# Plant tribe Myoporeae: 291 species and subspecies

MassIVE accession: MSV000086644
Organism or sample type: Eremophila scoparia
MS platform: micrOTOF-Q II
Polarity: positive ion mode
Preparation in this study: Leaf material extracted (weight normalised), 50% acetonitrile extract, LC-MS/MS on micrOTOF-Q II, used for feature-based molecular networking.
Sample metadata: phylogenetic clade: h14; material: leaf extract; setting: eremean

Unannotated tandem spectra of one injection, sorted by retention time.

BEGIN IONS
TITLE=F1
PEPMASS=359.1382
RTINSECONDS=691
171.0806 145
199.1082 139
213.1279 601
225.1281 847
226.1293 159
239.1424 227
281.1885 999
282.1916 202
299.2002 127
341.1321 149
END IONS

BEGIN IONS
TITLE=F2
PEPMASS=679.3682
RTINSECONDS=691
275.1273 719
276.1283 110
313.1786 336
314.1800 65
331.1889 999
332.1884 223
341.2066 90
349.2036 142
565.3394 84
625.3563 94
END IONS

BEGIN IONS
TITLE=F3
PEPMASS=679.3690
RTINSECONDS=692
275.1244 999
276.1240 117
313.1804 220
314.1793 106
331.1895 781
332.2049 166
349.1993 108
565.3279 75
621.3892 58
625.3642 79
END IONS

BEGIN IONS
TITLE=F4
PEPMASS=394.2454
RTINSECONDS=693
173.0979 97
177.0918 162
211.1077 163
213.1280 182
225.1264 348
239.1422 167
243.1338 119
281.1910 999
282.1915 209
299.2021 175
END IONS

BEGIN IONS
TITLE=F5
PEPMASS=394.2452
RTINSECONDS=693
171.0809 106
177.0880 162
191.1021 111
211.1095 124
213.1245 221
225.1264 268
239.1429 191
281.1889 999
282.1902 328
299.1964 95
END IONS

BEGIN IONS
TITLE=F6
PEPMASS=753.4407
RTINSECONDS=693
281.1921 804
282.1892 270
299.1992 886
300.2046 247
341.2103 999
342.2154 389
359.2184 815
621.3869 353
622.3880 245
681.4146 152
END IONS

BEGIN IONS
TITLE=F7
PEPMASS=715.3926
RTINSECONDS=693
189.0442 46
313.1809 137
331.1916 999
332.1942 273
349.1960 679
350.1985 86
505.3149 59
561.3735 64
621.4004 55
625.3110 63
END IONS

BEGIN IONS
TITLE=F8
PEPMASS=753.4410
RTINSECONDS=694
281.1888 899
282.1902 191
299.1996 999
300.2042 200
341.2097 918
342.2137 236
359.2200 594
360.2208 264
621.3986 326
639.3997 202
END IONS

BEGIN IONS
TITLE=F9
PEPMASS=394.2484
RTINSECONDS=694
161.0931 75
211.1115 82
213.1281 218
225.1286 236
226.1365 64
239.1386 105
243.1387 138
281.1877 999
282.1934 214
299.2015 88
END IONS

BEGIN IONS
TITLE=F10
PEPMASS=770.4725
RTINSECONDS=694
281.1958 263
282.1935 104
299.2005 558
300.2052 128
341.2137 554
342.2079 199
359.2199 999
360.2253 391
394.2558 551
395.2561 115
END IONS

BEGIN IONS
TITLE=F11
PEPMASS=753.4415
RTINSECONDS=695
281.1890 772
299.2007 999
300.2069 170
341.2078 951
342.2126 229
359.2198 631
360.2218 220
621.3911 321
622.3952 180
681.4137 189
END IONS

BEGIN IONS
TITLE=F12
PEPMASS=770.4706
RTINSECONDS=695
248.0279 76
281.1908 282
299.2015 761
300.2002 96
341.2117 463
342.2081 187
359.2216 999
360.2218 334
394.2617 802
395.2617 271
END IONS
